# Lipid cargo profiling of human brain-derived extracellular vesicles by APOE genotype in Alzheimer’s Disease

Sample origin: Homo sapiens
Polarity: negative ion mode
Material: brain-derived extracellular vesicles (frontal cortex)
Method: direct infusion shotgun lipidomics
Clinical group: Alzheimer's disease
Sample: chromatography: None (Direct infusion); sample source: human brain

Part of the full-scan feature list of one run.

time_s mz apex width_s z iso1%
18 798.531 9.8e4 43 - -
18 834.565 7.7e4 16 - -
18 919.676 7.3e4 3 - -
18 762.507 6.7e4 5 - -
18 823.629 6.0e4 2 - -
19 602.529 9.7e4 14 - -
19 815.528 7.9e4 18 - -
19 850.636 7.1e4 8 - -
19 805.542 5.7e4 10 - -
19 599.321 7.7e4 25 - -
20 900.625 1.3e5 3 - -
20 808.511 1.2e5 23 - -
20 856.499 1.0e5 32 - -
20 799.565 9.5e4 32 - -
20 729.564 9.1e4 24 - -
20 760.550 9.0e4 12 - -
20 765.527 8.3e4 6 - -
20 756.519 7.7e4 3 - -
20 606.378 7.6e4 8 - -
20 660.554 7.2e4 15 - -
20 813.513 7.2e4 18 - -
20 585.328 7.0e4 12 - -
20 804.516 6.8e4 14 - -
20 673.345 6.7e4 5 - -
20 795.572 6.5e4 3 - -
20 881.501 6.3e4 19 - -
20 642.357 6.1e4 3 - -
20 669.580 6.1e4 4 - -
20 775.533 1.3e5 31 - -
20 773.554 1.1e5 12 - -
20 784.513 1.0e5 31 - -
20 817.504 8.9e4 7 - -
20 628.526 8.7e4 21 - -
20 877.509 8.5e4 35 - -
20 642.560 8.2e4 12 - -
20 915.545 8.1e4 3 - -
20 727.474 8.1e4 7 - -
20 741.489 7.5e4 8 - -
20 823.533 7.0e4 14 - -
20 690.363 6.3e4 7 - -
21 556.305 6.1e4 4 - -
22 697.611 7.4e4 9 - -
22 659.539 9.6e4 9 - -
22 807.503 9.6e4 21 - -
22 810.566 9.0e4 33 - -
22 865.503 8.5e4 26 - -
22 559.953 7.1e4 8 - -
22 819.537 6.9e4 15 - -
22 706.440 6.8e4 5 - -
22 756.555 6.7e4 7 - -
22 870.622 6.1e4 4 - -
22 644.502 5.9e4 4 - -
22 732.483 5.5e4 3 - -
23 850.523 1.1e5 43 - -
23 594.379 5.8e4 6 - -
23 798.564 1.3e5 24 - -
23 795.519 1.0e5 31 - -
23 602.529 9.4e4 12 - -
23 740.984 7.8e4 12 - -
23 631.334 7.1e4 37 - -
24 826.517 1.3e5 33 - -
24 837.584 9.9e4 26 - -
24 858.624 7.5e4 25 - -
24 754.516 7.4e4 16 - -
24 650.368 7.4e4 8 - -
24 672.588 6.7e4 6 - -
25 832.645 8.7e4 24 - -
25 725.513 6.8e4 14 - -
25 851.659 6.8e4 4 - -
25 871.571 5.9e4 3 - -
26 741.438 1.1e5 35 - -
26 845.611 9.9e4 25 - -
26 806.533 9.5e4 18 - -
26 752.534 8.6e4 24 - -
26 841.504 8.3e4 6 - -
26 805.542 8.0e4 7 - -
26 560.330 6.6e4 4 - -
26 915.545 6.1e4 7 - -
26 788.583 5.4e4 3 - -
26 854.555 6.3e4 6 - -
27 850.637 1.0e5 3 - -
27 826.560 7.9e4 12 - -
27 701.495 7.8e4 7 - -
27 847.663 7.8e4 11 - -
28 915.644 9.6e4 8 - -
28 715.004 9.2e4 10 - -
28 797.534 7.9e4 7 - -
28 740.482 7.8e4 6 - -
28 763.526 7.2e4 8 - -
29 752.556 7.3e4 5 - -
29 659.539 6.2e4 8 - -
29 718.540 5.9e4 6 - -
29 851.659 1.0e5 6 - -
29 697.611 8.0e4 6 - -
29 746.511 7.8e4 16 - -
29 807.503 7.5e4 17 - -
29 632.492 6.0e4 6 - -
30 723.498 1.3e5 31 - -
30 868.536 9.3e4 5 - -
30 781.521 6.9e4 6 - -
